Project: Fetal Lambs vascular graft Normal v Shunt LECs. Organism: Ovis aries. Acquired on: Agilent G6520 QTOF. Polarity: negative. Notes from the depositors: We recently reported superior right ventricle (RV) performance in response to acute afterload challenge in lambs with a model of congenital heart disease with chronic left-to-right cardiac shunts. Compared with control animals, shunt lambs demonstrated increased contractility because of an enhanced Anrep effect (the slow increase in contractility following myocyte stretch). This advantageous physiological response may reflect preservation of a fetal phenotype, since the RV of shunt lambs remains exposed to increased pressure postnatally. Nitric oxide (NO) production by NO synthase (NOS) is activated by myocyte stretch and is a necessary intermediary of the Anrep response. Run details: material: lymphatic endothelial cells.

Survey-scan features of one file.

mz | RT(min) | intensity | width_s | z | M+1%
295.230 | 0.51 | 9.9e2 | 4 | - | -
727.990 | 0.52 | 1.1e3 | 31 | - | -
165.000 | 0.54 | 1.4e3 | 40 | - | -
432.903 | 0.54 | 1.1e3 | 7 | - | -
458.923 | 0.54 | 9.3e2 | 8 | - | -
544.963 | 0.56 | 1.2e3 | 48 | - | -
158.919 | 0.56 | 1.1e3 | 24 | - | -
286.973 | 0.56 | 1.0e3 | 15 | - | -
186.967 | 0.57 | 9.7e2 | 7 | - | -
388.818 | 0.57 | 9.4e2 | 38 | - | -
249.975 | 0.59 | 1.1e3 | 44 | - | -
258.919 | 0.59 | 1.1e3 | 19 | - | -
365.013 | 0.59 | 8.5e2 | 15 | - | -
137.036 | 0.59 | 8.1e2 | 35 | - | -
247.059 | 0.62 | 1.4e3 | 30 | - | -
363.008 | 0.64 | 1.0e3 | 24 | - | -
482.944 | 0.66 | 1.0e3 | 25 | - | -
807.996 | 0.66 | 9.5e2 | 13 | - | -
430.905 | 0.66 | 8.2e2 | 12 | - | -
406.864 | 0.67 | 1.3e3 | 20 | - | -
434.882 | 0.67 | 1.1e3 | 13 | - | -
424.839 | 0.69 | 1.1e3 | 35 | - | -
189.003 | 0.69 | 9.5e2 | 22 | - | -
396.219 | 0.71 | 1.1e3 | 36 | - | -
184.960 | 0.71 | 1.1e3 | 23 | - | -
181.003 | 0.71 | 1.1e3 | 20 | - | -
297.244 | 0.71 | 1.0e3 | 25 | - | -
241.971 | 0.71 | 1.0e3 | 21 | - | -
482.933 | 0.71 | 9.6e2 | 8 | - | -
220.923 | 0.74 | 1.2e3 | 23 | - | -
202.028 | 0.76 | 1.5e3 | 45 | - | -
339.197 | 0.76 | 9.8e2 | 9 | - | -
365.016 | 0.76 | 9.1e2 | 14 | - | -
446.904 | 0.76 | 8.7e2 | 9 | - | -
496.895 | 0.76 | 8.7e2 | 13 | - | -
295.227 | 0.77 | 1.1e3 | 18 | - | -
414.838 | 0.77 | 9.1e2 | 17 | - | -
442.930 | 0.77 | 8.6e2 | 14 | - | -
458.925 | 0.77 | 8.4e2 | 10 | - | -
422.841 | 0.79 | 1.1e3 | 11 | - | -
342.962 | 0.79 | 9.4e2 | 35 | - | -
165.003 | 0.81 | 9.7e2 | 7 | - | -
484.937 | 0.81 | 9.6e2 | 23 | - | -
434.878 | 0.82 | 1.1e3 | 8 | - | -
470.891 | 0.82 | 9.6e2 | 6 | - | -
422.856 | 0.82 | 9.0e2 | 6 | - | -
424.849 | 0.82 | 9.0e2 | 8 | - | -
436.862 | 0.86 | 1.5e3 | 53 | - | -
158.918 | 0.86 | 9.8e2 | 25 | - | -
222.025 | 0.86 | 9.5e2 | 22 | - | -
194.886 | 0.87 | 1.6e3 | 9 | - | -
498.881 | 0.87 | 1.0e3 | 44 | - | -
396.853 | 0.87 | 9.1e2 | 27 | - | -
351.231 | 0.87 | 9.0e2 | 18 | - | -
445.189 | 0.89 | 1.6e3 | 33 | - | -
194.934 | 0.89 | 1.3e3 | 25 | - | -
280.235 | 0.91 | 1.5e3 | 21 | - | -
342.958 | 0.91 | 1.1e3 | 9 | - | -
482.942 | 0.91 | 1.1e3 | 32 | - | -
420.877 | 0.91 | 9.8e2 | 11 | - | -
241.974 | 0.91 | 9.0e2 | 14 | - | -
301.218 | 0.91 | 8.0e2 | 10 | - | -
247.055 | 0.92 | 1.4e3 | 37 | - | -
402.980 | 0.92 | 1.0e3 | 5 | - | -
1176.236 | 0.92 | 9.8e2 | 56 | - | -
278.945 | 0.94 | 1.4e3 | 40 | - | -
186.965 | 0.94 | 9.6e2 | 16 | - | -
160.917 | 0.94 | 9.5e2 | 13 | - | -
171.102 | 0.96 | 9.8e2 | 22 | - | -
165.004 | 0.97 | 9.6e2 | 7 | - | -
406.976 | 0.99 | 8.1e2 | 23 | - | -
402.976 | 1.01 | 1.0e3 | 19 | - | -
188.939 | 1.01 | 8.9e2 | 21 | - | -
446.898 | 1.01 | 8.2e2 | 5 | - | -
187.010 | 1.02 | 1.5e3 | 7 | - | -
252.902 | 1.02 | 1.1e3 | 10 | - | -
363.009 | 1.02 | 9.2e2 | 11 | - | -
250.144 | 1.02 | 8.1e2 | 19 | - | -
438.854 | 1.04 | 1.4e3 | 10 | - | -
121.035 | 1.04 | 1.4e3 | 14 | - | -
285.100 | 1.04 | 1.3e3 | 26 | - | -
253.024 | 1.04 | 1.0e3 | 21 | - | -
185.152 | 1.04 | 8.5e2 | 31 | - | -
440.929 | 1.04 | 8.4e2 | 17 | - | -
208.070 | 1.06 | 1.3e3 | 56 | - | -
323.006 | 1.06 | 1.1e3 | 22 | - | -
297.242 | 1.06 | 9.3e2 | 18 | - | -
253.027 | 1.06 | 9.1e2 | 11 | - | -
292.891 | 1.06 | 8.6e2 | 19 | - | -
780.029 | 1.07 | 1.1e3 | 46 | - | -
342.963 | 1.07 | 1.1e3 | 11 | - | -
1036.070 | 1.07 | 9.5e2 | 12 | - | -
203.020 | 1.09 | 1.5e3 | 20 | - | -
136.937 | 1.09 | 1.4e3 | 22 | - | -
412.841 | 1.09 | 1.4e3 | 16 | - | -
434.883 | 1.09 | 1.2e3 | 23 | - | -
418.888 | 1.09 | 8.6e2 | 21 | - | -
280.983 | 1.11 | 1.1e3 | 13 | - | -
177.041 | 1.11 | 1.1e3 | 11 | - | -
256.898 | 1.11 | 1.1e3 | 25 | - | -
420.874 | 1.11 | 9.9e2 | 10 | - | -
286.914 | 1.11 | 9.0e2 | 17 | - | -
365.019 | 1.12 | 1.0e3 | 26 | - | -
181.005 | 1.12 | 8.9e2 | 7 | - | -
184.961 | 1.14 | 1.1e3 | 22 | - | -
172.829 | 1.14 | 8.6e2 | 40 | - | -
241.972 | 1.16 | 1.0e3 | 16 | - | -
287.971 | 1.16 | 8.4e2 | 19 | - | -
412.847 | 1.17 | 1.4e3 | 53 | - | -
165.002 | 1.17 | 1.3e3 | 10 | - | -
252.905 | 1.17 | 1.1e3 | 12 | - | -
250.018 | 1.17 | 1.0e3 | 9 | - | -
202.031 | 1.17 | 9.7e2 | 12 | - | -
286.976 | 1.17 | 9.6e2 | 12 | - | -
297.152 | 1.17 | 9.2e2 | 18 | - | -
180.861 | 1.17 | 9.0e2 | 48 | - | -
135.970 | 1.19 | 1.3e3 | 10 | - | -
277.205 | 1.19 | 1.2e3 | 13 | - | -
482.935 | 1.21 | 1.1e3 | 15 | - | -
293.190 | 1.21 | 1.0e3 | 9 | - | -
208.931 | 1.21 | 8.0e2 | 22 | - | -
218.928 | 1.22 | 1.2e3 | 7 | - | -
295.232 | 1.24 | 1.1e3 | 27 | - | -
269.248 | 1.24 | 9.8e2 | 41 | - | -
855.981 | 1.26 | 1.2e3 | 37 | - | -
408.861 | 1.44 | 1.5e3 | 21 | - | -
293.184 | 1.44 | 1.3e3 | 5 | - | -
158.919 | 1.44 | 9.0e2 | 21 | - | -
432.903 | 1.44 | 8.2e2 | 14 | - | -
1042.031 | 1.44 | 8.1e2 | 24 | - | -
1016.993 | 1.44 | 8.1e2 | 21 | - | -
412.850 | 1.46 | 1.5e3 | 21 | - | -
243.968 | 1.47 | 1.6e3 | 24 | - | -
706.994 | 1.47 | 1.5e3 | 73 | - | -
278.943 | 1.47 | 1.5e3 | 22 | - | -
406.864 | 1.47 | 1.3e3 | 14 | - | -
1008.027 | 1.47 | 1.2e3 | 22 | - | -
256.899 | 1.47 | 1.1e3 | 8 | - | -
807.996 | 1.47 | 1.1e3 | 8 | - | -
258.920 | 1.47 | 1.0e3 | 8 | - | -
250.146 | 1.47 | 9.0e2 | 10 | - | -
396.217 | 1.47 | 8.6e2 | 29 | - | -
1036.070 | 1.47 | 8.0e2 | 21 | - | -
277.205 | 1.49 | 1.4e3 | 5 | - | -
223.022 | 1.49 | 1.0e3 | 12 | - | -
323.006 | 1.49 | 1.0e3 | 11 | - | -
182.964 | 1.51 | 1.5e3 | 21 | - | -
855.979 | 1.51 | 1.0e3 | 21 | - | -
908.053 | 1.51 | 9.8e2 | 66 | - | -
365.018 | 1.51 | 9.3e2 | 19 | - | -
342.960 | 1.51 | 9.0e2 | 18 | - | -
269.246 | 1.51 | 8.9e2 | 6 | - | -
280.235 | 1.52 | 1.6e3 | 22 | - | -
199.170 | 1.52 | 1.5e3 | 20 | - | -
254.902 | 1.52 | 1.3e3 | 13 | - | -
361.011 | 1.52 | 1.3e3 | 19 | - | -
184.961 | 1.52 | 1.1e3 | 22 | - | -
468.899 | 1.52 | 9.8e2 | 17 | - | -
440.854 | 1.52 | 9.4e2 | 15 | - | -
250.017 | 1.52 | 8.5e2 | 20 | - | -
691.976 | 1.54 | 1.2e3 | 28 | - | -
434.886 | 1.54 | 1.1e3 | 15 | - | -
280.977 | 1.54 | 1.0e3 | 8 | - | -
402.971 | 1.54 | 1.0e3 | 16 | - | -
130.993 | 1.54 | 1.0e3 | 12 | - | -
269.245 | 1.54 | 8.7e2 | 21 | - | -
424.840 | 1.54 | 8.6e2 | 10 | - | -
121.035 | 1.56 | 1.4e3 | 15 | - | -
196.877 | 1.56 | 1.2e3 | 15 | - | -
994.030 | 1.56 | 1.2e3 | 21 | - | -
222.025 | 1.56 | 9.7e2 | 13 | - | -
422.850 | 1.56 | 9.1e2 | 8 | - | -
256.896 | 1.56 | 9.0e2 | 15 | - | -
460.910 | 1.56 | 8.4e2 | 19 | - | -
344.960 | 1.56 | 8.2e2 | 5 | - | -
438.860 | 1.57 | 1.4e3 | 18 | - | -
339.200 | 1.57 | 1.2e3 | 17 | - | -
249.976 | 1.57 | 9.7e2 | 5 | - | -
445.189 | 1.59 | 1.3e3 | 9 | - | -
235.178 | 1.59 | 1.0e3 | 12 | - | -
363.009 | 1.61 | 9.6e2 | 17 | - | -
623.569 | 1.61 | 9.5e2 | 9 | 1 | 58
436.866 | 1.62 | 1.5e3 | 17 | - | -
177.040 | 1.62 | 1.4e3 | 33 | - | -
181.004 | 1.62 | 1.1e3 | 17 | - | -
563.551 | 1.62 | 1.0e3 | 8 | - | -
448.889 | 1.62 | 9.8e2 | 6 | - | -
595.540 | 1.62 | 9.5e2 | 8 | - | -
535.518 | 1.62 | 8.5e2 | 10 | 1 | 54
185.155 | 1.62 | 8.3e2 | 15 | - | -
1033.986 | 1.64 | 1.5e3 | 25 | - | -
218.924 | 1.64 | 1.3e3 | 21 | - | -
544.964 | 1.64 | 1.1e3 | 16 | - | -
129.092 | 1.64 | 1.0e3 | 10 | - | -
1032.983 | 1.64 | 9.3e2 | 22 | - | -
535.524 | 1.64 | 8.8e2 | 8 | 1 | 52
223.024 | 1.64 | 8.7e2 | 4 | - | -
249.152 | 1.64 | 8.0e2 | 9 | - | -
130.990 | 1.64 | 8.0e2 | 6 | - | -
426.360 | 1.66 | 1.4e3 | 7 | - | -
235.182 | 1.66 | 1.0e3 | 15 | - | -
484.941 | 1.66 | 9.9e2 | 15 | - | -
172.830 | 1.66 | 8.1e2 | 29 | - | -
227.203 | 1.67 | 1.4e3 | 18 | - | -
165.000 | 1.67 | 1.1e3 | 10 | - | -
396.348 | 1.67 | 1.0e3 | 8 | - | -
1186.142 | 1.67 | 8.6e2 | 23 | - | -
546.961 | 1.67 | 8.6e2 | 19 | - | -
388.824 | 1.67 | 8.1e2 | 9 | - | -
205.160 | 1.69 | 1.1e3 | 8 | - | -
186.964 | 1.69 | 9.0e2 | 9 | - | -
286.971 | 1.71 | 1.0e3 | 9 | - | -
446.893 | 1.71 | 9.3e2 | 19 | - | -
160.915 | 1.71 | 8.6e2 | 22 | - | -
276.947 | 1.72 | 1.6e3 | 21 | - | -
319.229 | 1.72 | 1.5e3 | 21 | - | -
486.939 | 1.72 | 9.4e2 | 18 | - | -
297.152 | 1.72 | 9.2e2 | 13 | - | -
208.070 | 1.74 | 1.3e3 | 29 | - | -
256.899 | 1.77 | 9.2e2 | 11 | - | -
180.864 | 1.79 | 9.6e2 | 11 | - | -
262.930 | 1.81 | 1.0e3 | 20 | - | -
135.970 | 1.82 | 1.3e3 | 33 | - | -
134.875 | 1.82 | 1.1e3 | 24 | - | -
780.029 | 1.82 | 9.3e2 | 59 | - | -
61.989 | 1.82 | 8.5e2 | 14 | - | -
253.021 | 1.84 | 1.3e3 | 12 | - | -
807.990 | 1.84 | 1.2e3 | 47 | - | -
766.014 | 1.86 | 9.8e2 | 17 | - | -
607.384 | 1.87 | 1.1e3 | 21 | - | -
136.871 | 1.89 | 1.6e3 | 20 | - | -
410.823 | 1.89 | 1.3e3 | 9 | - | -
170.832 | 1.89 | 1.2e3 | 33 | - | -
176.987 | 1.89 | 1.1e3 | 13 | - | -
408.828 | 1.89 | 1.1e3 | 7 | - | -
173.957 | 1.89 | 1.1e3 | 14 | - | -
402.793 | 1.89 | 9.5e2 | 11 | - | -
264.928 | 1.89 | 8.5e2 | 22 | - | -
400.795 | 1.91 | 1.4e3 | 8 | - | -
134.982 | 1.91 | 9.4e2 | 14 | - | -
412.820 | 1.91 | 9.2e2 | 10 | - | -
138.870 | 1.91 | 9.2e2 | 18 | - | -
138.942 | 1.91 | 8.3e2 | 11 | - | -
416.267 | 1.92 | 1.5e3 | 25 | - | -
162.982 | 1.92 | 1.3e3 | 9 | - | -
174.957 | 1.92 | 8.0e2 | 11 | - | -
581.370 | 1.96 | 1.5e3 | 16 | - | -
621.321 | 1.96 | 1.1e3 | 23 | - | -
654.578 | 1.99 | 1.5e3 | 8 | 1 | 62
398.834 | 1.99 | 1.3e3 | 7 | - | -
180.861 | 1.99 | 1.0e3 | 26 | - | -
407.279 | 1.99 | 9.3e2 | 18 | - | -
459.307 | 2.01 | 1.1e3 | 22 | - | -
149.004 | 2.01 | 9.4e2 | 23 | - | -
699.577 | 2.02 | 8.3e2 | 9 | - | -
459.215 | 2.04 | 9.5e2 | 7 | - | -
392.845 | 2.04 | 9.4e2 | 13 | - | -
394.844 | 2.06 | 1.5e3 | 23 | - | -
395.241 | 2.06 | 1.1e3 | 8 | - | -
398.840 | 2.06 | 1.0e3 | 16 | - | -
207.140 | 2.07 | 1.2e3 | 10 | - | -
176.990 | 2.07 | 8.2e2 | 14 | - | -
427.360 | 2.09 | 1.5e3 | 15 | - | -
350.308 | 2.09 | 1.5e3 | 21 | - | -
352.321 | 2.09 | 1.5e3 | 17 | - | -
375.270 | 2.09 | 9.0e2 | 7 | - | -
348.323 | 2.11 | 1.3e3 | 14 | - | -
291.199 | 2.11 | 9.2e2 | 9 | - | -
917.604 | 2.11 | 8.1e2 | 17 | - | -
397.348 | 2.12 | 1.3e3 | 11 | - | -
307.192 | 2.12 | 1.1e3 | 11 | - | -
384.825 | 2.12 | 1.0e3 | 16 | - | -
225.007 | 2.12 | 9.1e2 | 15 | - | -
351.221 | 2.12 | 8.7e2 | 14 | - | -
427.230 | 2.12 | 8.5e2 | 11 | - | -
168.963 | 2.14 | 1.3e3 | 7 | - | -
392.838 | 2.14 | 1.3e3 | 12 | - | -
90.986 | 2.14 | 1.2e3 | 23 | - | -
401.322 | 2.14 | 1.2e3 | 18 | - | -
445.193 | 2.14 | 1.1e3 | 10 | - | -
896.016 | 2.14 | 1.0e3 | 27 | - | -
306.275 | 2.14 | 1.0e3 | 16 | - | -
1040.037 | 2.16 | 1.5e3 | 36 | 1 | 33
219.175 | 2.16 | 1.3e3 | 16 | - | -
207.134 | 2.16 | 1.1e3 | 26 | - | -
565.338 | 2.16 | 1.1e3 | 16 | - | -
166.061 | 2.17 | 1.4e3 | 16 | - | -
299.018 | 2.17 | 1.4e3 | 14 | - | -
399.198 | 2.17 | 9.6e2 | 26 | - | -
313.017 | 2.17 | 9.6e2 | 6 | - | -
148.076 | 2.19 | 8.8e2 | 11 | - | -
195.137 | 2.19 | 8.6e2 | 23 | - | -
396.221 | 2.21 | 1.0e3 | 63 | - | -
323.005 | 2.21 | 9.3e2 | 15 | - | -
75.009 | 2.21 | 8.8e2 | 13 | - | -
1176.224 | 2.21 | 8.1e2 | 16 | - | -
280.246 | 2.22 | 1.3e3 | 15 | - | -
164.997 | 2.22 | 1.1e3 | 19 | - | -
827.987 | 2.22 | 1.1e3 | 43 | - | -
881.024 | 2.22 | 1.0e3 | 19 | - | -
206.162 | 2.22 | 1.0e3 | 17 | - | -
416.881 | 2.22 | 9.7e2 | 4 | - | -
256.898 | 2.22 | 9.6e2 | 20 | - | -
466.894 | 2.22 | 9.0e2 | 10 | - | -
412.858 | 2.24 | 1.6e3 | 7 | - | -
351.225 | 2.24 | 9.7e2 | 14 | - | -
342.963 | 2.24 | 8.7e2 | 26 | - | -
468.884 | 2.26 | 1.3e3 | 16 | - | -
356.854 | 2.26 | 1.2e3 | 19 | - | -
807.990 | 2.26 | 1.1e3 | 61 | - | -
342.958 | 2.26 | 9.2e2 | 14 | - | -
166.058 | 2.27 | 1.1e3 | 7 | - | -
286.977 | 2.29 | 1.3e3 | 13 | - | -
138.020 | 2.31 | 1.4e3 | 40 | - | -
406.867 | 2.32 | 1.5e3 | 21 | - | -
241.215 | 2.32 | 1.2e3 | 27 | - | -
152.044 | 2.32 | 1.0e3 | 7 | - | -
546.949 | 2.32 | 9.6e2 | 10 | - | -
402.976 | 2.32 | 9.2e2 | 8 | - | -
484.942 | 2.32 | 9.1e2 | 11 | - | -
339.198 | 2.34 | 1.4e3 | 11 | - | -
444.929 | 2.34 | 1.3e3 | 10 | - | -
223.023 | 2.34 | 1.2e3 | 15 | - | -
348.841 | 2.34 | 9.2e2 | 20 | - | -
472.899 | 2.36 | 1.1e3 | 20 | - | -
365.016 | 2.36 | 9.0e2 | 10 | - | -
219.174 | 2.36 | 8.0e2 | 8 | - | -
187.094 | 2.37 | 8.0e2 | 9 | - | -
434.896 | 2.39 | 1.5e3 | 7 | - | -
252.901 | 2.39 | 1.1e3 | 30 | - | -
228.943 | 2.39 | 1.1e3 | 9 | - | -
546.958 | 2.39 | 1.0e3 | 14 | - | -
458.933 | 2.39 | 9.8e2 | 15 | - | -
198.960 | 2.39 | 8.5e2 | 9 | - | -
204.913 | 2.41 | 1.3e3 | 14 | - | -
294.904 | 2.41 | 1.1e3 | 18 | - | -
269.241 | 2.41 | 8.6e2 | 13 | - | -
247.059 | 2.42 | 1.6e3 | 6 | - | -
440.854 | 2.42 | 1.1e3 | 7 | - | -
335.226 | 2.42 | 9.5e2 | 12 | - | -
470.888 | 2.44 | 1.5e3 | 44 | - | -
293.193 | 2.44 | 1.5e3 | 6 | - | -
173.076 | 2.44 | 8.2e2 | 11 | - | -
143.020 | 2.46 | 1.4e3 | 27 | - | -
336.969 | 2.46 | 1.3e3 | 8 | - | -
460.914 | 2.46 | 1.1e3 | 23 | - | -
122.031 | 2.46 | 9.8e2 | 17 | - | -
242.179 | 2.46 | 9.5e2 | 17 | - | -
307.199 | 2.46 | 9.5e2 | 16 | - | -
544.968 | 2.46 | 9.2e2 | 29 | - | -
326.186 | 2.46 | 9.2e2 | 12 | - | -
422.866 | 2.46 | 9.1e2 | 23 | - | -
286.974 | 2.47 | 1.6e3 | 9 | - | -
783.003 | 2.47 | 1.0e3 | 24 | - | -
181.006 | 2.47 | 9.8e2 | 15 | - | -
522.928 | 2.47 | 9.7e2 | 27 | - | -
463.198 | 2.47 | 9.0e2 | 14 | - | -
306.224 | 2.47 | 8.6e2 | 10 | - | -
184.961 | 2.49 | 1.5e3 | 30 | - | -
176.928 | 2.49 | 1.4e3 | 32 | - | -
232.923 | 2.49 | 1.4e3 | 8 | - | -
119.135 | 2.49 | 1.2e3 | 20 | - | -
442.934 | 2.49 | 1.2e3 | 37 | - | -
215.039 | 2.49 | 1.1e3 | 14 | - | -
222.924 | 2.49 | 8.5e2 | 8 | - | -
231.948 | 2.51 | 1.1e3 | 7 | - | -
170.832 | 2.51 | 8.6e2 | 31 | - | -
138.942 | 2.52 | 1.0e3 | 22 | - | -
134.974 | 2.52 | 1.0e3 | 11 | - | -
153.058 | 2.52 | 9.8e2 | 9 | - | -
691.976 | 2.54 | 1.5e3 | 116 | - | -
412.858 | 2.54 | 1.4e3 | 14 | - | -
444.934 | 2.54 | 1.4e3 | 10 | - | -
98.952 | 2.54 | 1.2e3 | 25 | - | -
226.955 | 2.54 | 1.1e3 | 30 | - | -
419.890 | 2.54 | 9.7e2 | 12 | - | -
473.231 | 2.54 | 8.5e2 | 8 | - | -
468.897 | 2.56 | 1.5e3 | 11 | - | -
502.952 | 2.56 | 1.2e3 | 28 | - | -
183.004 | 2.56 | 1.0e3 | 12 | - | -
177.042 | 2.56 | 9.5e2 | 16 | - | -
520.938 | 2.56 | 9.1e2 | 14 | - | -
181.856 | 2.56 | 9.1e2 | 24 | - | -
159.013 | 2.56 | 8.8e2 | 23 | - | -
486.943 | 2.56 | 8.8e2 | 31 | - | -
445.190 | 2.57 | 1.6e3 | 33 | - | -
896.014 | 2.57 | 1.2e3 | 10 | - | -
301.993 | 2.57 | 1.2e3 | 11 | - | -
269.245 | 2.57 | 1.2e3 | 38 | - | -
336.974 | 2.57 | 1.2e3 | 19 | - | -
504.951 | 2.57 | 1.1e3 | 8 | - | -
335.221 | 2.57 | 1.0e3 | 12 | - | -
162.915 | 2.57 | 8.3e2 | 14 | - | -
169.084 | 2.57 | 8.3e2 | 16 | - | -
187.098 | 2.59 | 1.6e3 | 22 | - | -
129.053 | 2.59 | 1.4e3 | 22 | - | -
299.201 | 2.59 | 1.3e3 | 7 | - | -
263.926 | 2.59 | 1.2e3 | 10 | - | -
488.942 | 2.59 | 1.2e3 | 25 | - | -
422.875 | 2.59 | 1.1e3 | 9 | - | -
